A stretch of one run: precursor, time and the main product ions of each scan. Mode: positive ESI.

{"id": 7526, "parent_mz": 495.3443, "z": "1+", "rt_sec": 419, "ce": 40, "mz": [55.036,55.039,64.978,90.977,104.107,184.074,213.805,213.830,257.907,300.954,327.067,359.217,477.281,495.342], "intensity": [0.036,0.040,0.046,0.053,0.041,0.056,0.059,0.428,0.026,0.117,0.028,0.480,0.073,1.000]}

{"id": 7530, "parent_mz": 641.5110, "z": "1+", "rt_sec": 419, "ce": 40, "mz": [109.979,300.961,303.154,349.419,472.203,641.511], "intensity": [0.025,0.081,0.027,0.027,0.028,1.000]}

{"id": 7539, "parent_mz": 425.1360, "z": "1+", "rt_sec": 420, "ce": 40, "mz": [83.086,90.977,95.086,220.935,288.922,357.200,393.260], "intensity": [0.049,1.000,0.051,0.523,0.770,0.196,0.045]}

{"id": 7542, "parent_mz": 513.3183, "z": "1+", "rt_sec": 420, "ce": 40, "mz": [57.036,64.978,151.846,186.223,209.005,213.764,213.796,213.828,225.201,300.964,481.292,495.306,513.326], "intensity": [0.026,0.038,0.026,0.024,0.026,0.032,0.028,0.026,0.023,0.067,0.033,0.026,1.000]}

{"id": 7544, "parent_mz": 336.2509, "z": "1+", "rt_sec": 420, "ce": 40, "mz": [64.978,67.055,81.070,95.086,194.116,246.090,300.952,336.255], "intensity": [0.009,0.006,0.007,0.005,0.007,0.014,0.009,1.000]}

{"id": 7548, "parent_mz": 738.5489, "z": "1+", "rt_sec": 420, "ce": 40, "mz": [66.030,82.057,82.063,135.976,138.130,184.074,300.947,364.167,484.324,738.549], "intensity": [0.006,0.027,0.023,0.006,0.007,0.022,0.012,0.006,0.030,1.000]}

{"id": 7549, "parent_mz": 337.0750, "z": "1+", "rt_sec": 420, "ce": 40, "mz": [64.978,67.055,69.070,81.070,95.086,218.868,300.973,337.076], "intensity": [0.031,0.051,0.030,0.063,0.051,0.033,0.038,1.000]}

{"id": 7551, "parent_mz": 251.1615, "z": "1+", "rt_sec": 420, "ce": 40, "mz": [216.217,216.244], "intensity": [0.817,1.000]}

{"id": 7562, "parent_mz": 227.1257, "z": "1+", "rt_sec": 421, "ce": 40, "mz": [90.977,158.964], "intensity": [1.000,0.198]}

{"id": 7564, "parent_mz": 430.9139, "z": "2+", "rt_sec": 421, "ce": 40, "mz": [69.071,84.081,90.977,107.086,110.097,119.085,133.101,158.964,187.148,214.336,224.237,225.242,226.952,250.253,262.217,263.220,399.252,412.360], "intensity": [0.090,0.052,0.907,0.047,0.043,0.055,0.052,0.478,0.098,0.092,0.230,0.043,1.000,0.045,0.299,0.058,0.043,0.055]}

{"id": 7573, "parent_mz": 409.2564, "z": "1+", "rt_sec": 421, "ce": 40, "mz": [86.097,90.977,215.992,216.018,289.104,317.179,377.231,409.253], "intensity": [0.056,0.138,0.164,0.067,0.068,0.092,0.105,1.000]}

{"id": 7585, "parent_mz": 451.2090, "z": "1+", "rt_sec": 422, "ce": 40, "mz": [64.978,90.977,92.951,142.818,152.173,216.260,218.806,289.691,300.947,300.981,401.738,433.345,451.210], "intensity": [0.012,0.011,0.007,0.008,0.009,0.039,0.007,0.007,0.013,0.014,0.008,0.053,1.000]}

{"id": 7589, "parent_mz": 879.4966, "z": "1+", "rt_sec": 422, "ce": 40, "mz": [124.938,268.981,283.019,286.990,461.204,879.497], "intensity": [0.054,0.058,0.070,1.000,0.051,0.388]}

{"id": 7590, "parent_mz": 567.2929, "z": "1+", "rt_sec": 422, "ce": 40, "mz": [63.030,63.034,90.977,158.964,163.112,215.805,226.952,294.939,300.955,323.185,362.925,567.292], "intensity": [0.023,0.022,0.052,0.029,0.017,0.034,0.056,0.006,0.008,0.007,0.013,1.000]}

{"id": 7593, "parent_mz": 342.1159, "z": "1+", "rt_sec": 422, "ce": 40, "mz": [84.960,90.977,109.065,110.068,156.001,181.050,182.044,283.263,300.957,324.266,342.116], "intensity": [0.010,0.008,0.016,0.006,0.006,0.025,0.007,0.013,0.020,0.009,1.000]}

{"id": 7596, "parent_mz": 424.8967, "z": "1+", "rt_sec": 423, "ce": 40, "mz": [90.977,215.102,220.935,258.186,288.922,300.978,357.202], "intensity": [1.000,0.265,0.470,0.040,0.821,0.059,0.287]}

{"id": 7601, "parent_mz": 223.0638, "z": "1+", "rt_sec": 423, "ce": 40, "mz": [73.047,91.058,133.101,191.001,191.104,207.033,209.012,223.064], "intensity": [0.100,0.053,0.066,0.094,0.044,0.189,0.785,1.000]}

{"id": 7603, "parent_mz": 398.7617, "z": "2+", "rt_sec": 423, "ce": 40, "mz": [56.966,64.978,86.097,125.000,163.016,206.982,215.862,223.013,224.993,241.023,262.923,313.207,319.194,320.198,321.209,337.205,338.209,339.221,353.040,371.051,478.329,479.333], "intensity": [0.228,0.121,0.537,0.172,0.179,0.120,0.196,0.265,0.230,0.157,0.145,0.125,0.914,0.148,0.147,0.706,0.123,0.276,0.488,0.695,1.000,0.185]}

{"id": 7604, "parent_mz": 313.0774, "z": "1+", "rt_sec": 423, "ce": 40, "mz": [73.047,91.058,265.020,266.999,281.051,283.030,297.046,299.062,300.062], "intensity": [0.095,0.044,0.043,0.185,0.111,0.217,0.062,1.000,0.146]}

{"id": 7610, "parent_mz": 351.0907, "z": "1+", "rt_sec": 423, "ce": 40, "mz": [56.966,71.952,90.977,110.976,127.006,128.986,145.017,191.104,195.100,215.893,218.869,220.935,263.127,281.143,282.906,295.156,300.960,319.193,322.916,333.172,337.206,351.091], "intensity": [0.037,0.007,0.074,0.011,0.008,0.008,0.013,0.087,0.024,0.047,0.011,0.014,0.175,0.096,0.040,0.007,0.014,0.050,0.011,0.031,0.047,1.000]}

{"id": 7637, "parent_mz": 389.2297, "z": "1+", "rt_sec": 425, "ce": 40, "mz": [69.070,81.070,93.070,105.070,131.097,223.062,225.043,300.944,300.982,357.068,357.201,389.228], "intensity": [0.016,0.019,0.016,0.029,0.014,0.023,0.016,0.032,0.030,0.020,0.037,1.000]}

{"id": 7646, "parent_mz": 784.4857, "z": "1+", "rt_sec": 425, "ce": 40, "mz": [86.097,124.938,125.000,142.949,146.982,184.074,198.975,461.204,462.211,601.507,725.501], "intensity": [0.271,0.441,0.169,0.095,0.124,1.000,0.043,0.958,0.073,0.045,0.071]}

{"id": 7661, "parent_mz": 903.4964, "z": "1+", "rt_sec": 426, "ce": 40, "mz": [124.937,268.980,286.990,300.948,300.991,461.204,709.460,903.495], "intensity": [0.053,0.064,1.000,0.138,0.055,0.099,0.057,0.449]}

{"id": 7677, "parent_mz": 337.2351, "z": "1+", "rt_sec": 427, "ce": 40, "mz": [300.953,337.237], "intensity": [0.308,1.000]}

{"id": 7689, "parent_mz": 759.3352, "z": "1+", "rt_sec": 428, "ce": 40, "mz": [86.097,125.000,184.073,185.077,759.336], "intensity": [0.209,0.190,1.000,0.089,0.050]}

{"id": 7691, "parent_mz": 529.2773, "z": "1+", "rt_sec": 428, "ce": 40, "mz": [62.983,64.978,67.995,90.977,140.877,194.935,213.924,213.950,228.913,300.945,300.984,392.881], "intensity": [0.129,0.294,0.097,0.137,0.101,0.127,1.000,0.793,0.107,0.241,0.247,0.248]}

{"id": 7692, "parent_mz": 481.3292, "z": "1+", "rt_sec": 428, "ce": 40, "mz": [59.988,64.978,65.096,90.977,105.870,203.053,300.965,317.675,457.721,481.327], "intensity": [0.045,0.086,0.043,0.090,0.042,0.099,0.175,0.046,0.047,1.000]}

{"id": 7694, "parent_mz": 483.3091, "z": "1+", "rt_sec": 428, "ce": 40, "mz": [64.978,72.940,80.948,90.977,101.131,106.856,191.085,220.935,288.921,300.963,318.279,451.351,483.305], "intensity": [0.029,0.022,0.040,0.079,0.023,0.022,0.021,0.032,0.058,0.095,0.030,0.050,1.000]}

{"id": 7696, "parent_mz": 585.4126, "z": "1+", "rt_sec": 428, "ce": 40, "mz": [64.978,65.043,90.977,100.873,242.848,300.950,301.011,355.930,585.418], "intensity": [0.066,0.040,0.036,0.023,0.031,0.059,0.027,0.026,1.000]}

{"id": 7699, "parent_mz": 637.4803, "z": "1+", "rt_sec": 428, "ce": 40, "mz": [55.055,63.987,67.055,203.909,300.956,507.250,637.482], "intensity": [0.009,0.010,0.020,0.012,0.036,0.012,1.000]}

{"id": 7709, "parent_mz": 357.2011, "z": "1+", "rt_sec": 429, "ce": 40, "mz": [62.982,73.047,90.977,91.058,107.052,217.081,220.935,243.097,257.112,287.009,288.922,300.963,339.191,357.201], "intensity": [0.013,0.048,0.248,0.062,0.010,0.033,0.140,0.014,0.015,0.017,0.165,0.018,0.023,1.000]}

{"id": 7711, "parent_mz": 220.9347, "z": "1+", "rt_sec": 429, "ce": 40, "mz": [58.066,90.977,148.076,160.076,215.215], "intensity": [0.853,1.000,0.042,0.067,0.060]}

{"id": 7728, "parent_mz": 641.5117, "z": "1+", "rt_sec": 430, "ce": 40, "mz": [214.836,214.863,263.184,269.171,300.982,309.364,352.009,431.229,531.199,641.510], "intensity": [0.180,0.155,0.027,0.025,0.070,0.027,0.028,0.028,0.030,1.000]}

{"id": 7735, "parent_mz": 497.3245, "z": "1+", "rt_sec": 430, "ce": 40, "mz": [64.978,86.097,90.977,97.065,104.107,125.001,156.954,184.074,193.120,300.974,309.938,373.231,479.314,497.326], "intensity": [0.019,0.030,0.025,0.020,0.021,0.019,0.040,0.041,0.026,0.041,0.017,0.036,0.026,1.000]}

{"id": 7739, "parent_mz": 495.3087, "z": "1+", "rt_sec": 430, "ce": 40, "mz": [55.035,58.084,62.982,64.978,90.977,120.081,185.042,214.001,214.027,300.968,333.275,359.216,435.125,477.292,495.307], "intensity": [0.027,0.022,0.026,0.034,0.041,0.041,0.054,0.320,0.099,0.118,0.034,0.186,0.027,0.027,1.000]}

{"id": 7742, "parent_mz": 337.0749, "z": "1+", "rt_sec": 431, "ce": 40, "mz": [95.085,228.789,300.971,337.075], "intensity": [0.008,0.006,0.010,1.000]}

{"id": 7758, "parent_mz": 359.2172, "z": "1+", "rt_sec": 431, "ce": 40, "mz": [229.118,300.954,313.205,327.184,344.976,345.053,345.194,359.217], "intensity": [0.027,0.005,0.009,0.008,0.010,0.006,0.006,1.000]}

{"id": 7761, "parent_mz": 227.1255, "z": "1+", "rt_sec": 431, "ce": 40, "mz": [90.977,158.964], "intensity": [1.000,0.191]}

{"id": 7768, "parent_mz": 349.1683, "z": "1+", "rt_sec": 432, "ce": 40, "mz": [56.966,84.960,317.142,317.208,335.153,336.157], "intensity": [0.048,0.320,0.121,0.066,1.000,0.097]}

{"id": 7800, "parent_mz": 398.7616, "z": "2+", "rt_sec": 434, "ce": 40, "mz": [56.966,64.978,86.097,125.000,163.016,184.074,194.935,215.865,223.013,262.923,313.206,319.194,320.197,321.210,337.205,338.209,339.221,351.222,353.039,371.050,478.329,479.333], "intensity": [0.191,0.145,0.505,0.200,0.224,0.077,0.081,0.185,0.103,0.143,0.119,0.936,0.178,0.197,0.686,0.153,0.313,0.108,0.190,0.279,1.000,0.202]}

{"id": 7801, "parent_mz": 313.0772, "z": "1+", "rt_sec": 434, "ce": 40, "mz": [73.047,91.058,215.800,265.020,266.999,281.051,283.030,297.046,299.062,300.062], "intensity": [0.083,0.043,0.045,0.044,0.190,0.116,0.248,0.060,1.000,0.155]}

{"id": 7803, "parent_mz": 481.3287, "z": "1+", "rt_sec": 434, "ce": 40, "mz": [64.978,90.977,132.976,203.053,216.070,300.954,481.326], "intensity": [0.033,0.045,0.022,0.040,0.222,0.062,1.000]}

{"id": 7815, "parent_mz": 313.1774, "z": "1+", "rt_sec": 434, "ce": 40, "mz": [57.071,73.047,91.058,215.942,266.999,281.051,283.030,297.046,299.062,300.062,313.178], "intensity": [0.045,0.087,0.041,0.050,0.207,0.112,0.245,0.065,1.000,0.157,0.238]}

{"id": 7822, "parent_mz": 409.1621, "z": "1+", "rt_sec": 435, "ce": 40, "mz": [80.948,86.097,90.977,272.945,289.106,300.960,317.180,377.230,409.162], "intensity": [0.005,0.006,0.017,0.005,0.006,0.008,0.014,0.005,1.000]}

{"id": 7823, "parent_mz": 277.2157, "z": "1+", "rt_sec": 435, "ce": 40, "mz": [55.055,57.071,67.055,69.071,79.055,81.070,93.070,95.086,105.070,107.086,109.101,119.086,121.101,135.117,149.133,179.107,216.944,235.169,236.173,243.211,261.221,277.215], "intensity": [0.062,0.338,0.156,0.055,0.123,0.226,0.170,0.193,0.065,0.119,0.114,0.067,0.098,0.107,0.067,0.290,0.087,1.000,0.065,0.062,0.122,0.740]}

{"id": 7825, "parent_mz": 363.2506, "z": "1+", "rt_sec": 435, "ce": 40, "mz": [56.966,72.081,81.071,90.977,158.964,216.011,216.037,226.951,257.190,300.978,331.156,335.153,349.168,363.252], "intensity": [0.027,0.029,0.026,0.583,0.301,0.062,0.071,0.230,0.036,0.031,0.029,0.125,0.071,1.000]}

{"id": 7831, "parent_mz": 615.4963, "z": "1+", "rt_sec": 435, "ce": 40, "mz": [81.070,91.054,93.070,95.086,107.085,109.102,133.101,238.801,277.792,300.936,300.982,326.098,375.065,394.022,528.364,615.493], "intensity": [0.035,0.025,0.034,0.045,0.028,0.039,0.026,0.025,0.024,0.036,0.073,0.027,0.025,0.029,0.028,1.000]}

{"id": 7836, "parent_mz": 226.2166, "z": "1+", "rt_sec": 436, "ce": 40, "mz": [90.977,158.964,226.217], "intensity": [1.000,0.194,0.568]}

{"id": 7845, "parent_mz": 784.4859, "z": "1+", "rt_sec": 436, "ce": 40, "mz": [86.097,124.938,125.000,142.948,146.982,184.073,213.903,300.956,461.203,725.503], "intensity": [0.275,0.331,0.173,0.069,0.122,1.000,0.200,0.055,0.717,0.065]}

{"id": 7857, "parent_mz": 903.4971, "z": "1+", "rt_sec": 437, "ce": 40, "mz": [124.937,142.948,268.979,286.990,300.974,305.000,461.205,903.494], "intensity": [0.045,0.048,0.075,1.000,0.042,0.052,0.068,0.435]}

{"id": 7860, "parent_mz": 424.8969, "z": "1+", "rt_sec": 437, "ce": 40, "mz": [81.070,90.977,165.091,220.934,288.922,300.977,357.201], "intensity": [0.057,1.000,0.090,0.520,0.861,0.054,0.062]}

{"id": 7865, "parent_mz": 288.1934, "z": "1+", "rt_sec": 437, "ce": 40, "mz": [90.977,220.935,288.194], "intensity": [1.000,0.636,0.582]}

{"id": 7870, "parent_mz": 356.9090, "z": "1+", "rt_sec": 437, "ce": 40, "mz": [62.982,73.047,77.969,78.977,90.977,91.058,217.081,220.935,270.976,287.008,288.922,300.950], "intensity": [0.099,0.132,0.068,0.042,1.000,0.119,0.044,0.553,0.048,0.076,0.662,0.045]}

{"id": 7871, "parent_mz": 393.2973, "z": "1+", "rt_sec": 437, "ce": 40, "mz": [57.981,62.982,64.978,81.070,90.977,179.091,213.943,213.969,240.106,256.905,300.940,300.982,311.059,324.893,350.841,361.236,377.760,378.265,393.300], "intensity": [0.022,0.026,0.077,0.042,0.042,0.027,0.318,0.107,0.024,0.030,0.056,0.063,0.048,0.048,0.024,0.112,0.141,0.030,1.000]}

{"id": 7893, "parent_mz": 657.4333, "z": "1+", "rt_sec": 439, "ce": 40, "mz": [73.046,136.862,151.071,214.913,300.975,582.283,657.434], "intensity": [0.048,0.047,0.051,0.674,0.178,0.061,1.000]}

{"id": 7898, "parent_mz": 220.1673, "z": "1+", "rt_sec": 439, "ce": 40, "mz": [58.066,90.977,160.075,220.168], "intensity": [0.506,1.000,0.042,0.234]}

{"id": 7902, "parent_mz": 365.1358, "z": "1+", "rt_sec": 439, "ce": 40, "mz": [56.965,84.960,90.977,102.970,126.052,185.043,203.053,240.232,262.214,264.079,292.110,300.941,300.983,307.272,333.138,333.204,347.165,347.257,350.149,351.147,351.187,365.141], "intensity": [0.029,0.275,0.020,0.019,0.066,0.024,0.080,0.036,0.039,0.019,0.023,0.044,0.074,0.070,0.024,0.037,0.034,0.024,0.025,0.204,0.031,1.000]}

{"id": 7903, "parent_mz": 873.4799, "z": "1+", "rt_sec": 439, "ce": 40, "mz": [67.055,128.080,136.931,154.942,172.952,276.266,280.975,298.985,300.950,313.205,313.274,316.995,319.193,337.206,449.196,556.883,873.477], "intensity": [0.121,0.078,0.841,1.000,0.500,0.079,0.147,0.457,0.156,0.131,0.153,0.385,0.403,0.221,0.100,0.078,0.920]}

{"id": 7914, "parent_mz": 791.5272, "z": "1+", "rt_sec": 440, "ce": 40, "mz": [76.986,81.071,89.956,124.937,185.979,198.975,216.027,300.953,351.006,437.204,438.204,461.204,469.860,535.282,679.020,791.522], "intensity": [0.046,0.060,0.044,0.146,0.060,0.153,0.472,0.095,0.048,0.581,0.094,0.612,0.055,0.066,0.054,1.000]}

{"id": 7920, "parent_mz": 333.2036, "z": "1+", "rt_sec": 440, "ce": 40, "mz": [81.019,94.027,108.041,135.003,165.113,180.100,194.115,206.116,218.150,220.131,234.147,246.147,260.161,260.196,274.175,288.193,300.968,301.073,302.209,315.191,316.225,333.202], "intensity": [0.131,0.082,0.031,0.091,0.044,0.027,0.161,0.218,0.033,0.140,0.069,0.256,0.031,0.023,0.025,0.136,0.042,0.027,0.133,0.028,0.110,1.000]}

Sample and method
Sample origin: Triticum aestivum
Instrument: Thermo Q Exactive HF-X Orbitrap
Material: grain
Method: positive polarity, C18
Strain: Zhengmai 7698
Extract: 80% methanol
Run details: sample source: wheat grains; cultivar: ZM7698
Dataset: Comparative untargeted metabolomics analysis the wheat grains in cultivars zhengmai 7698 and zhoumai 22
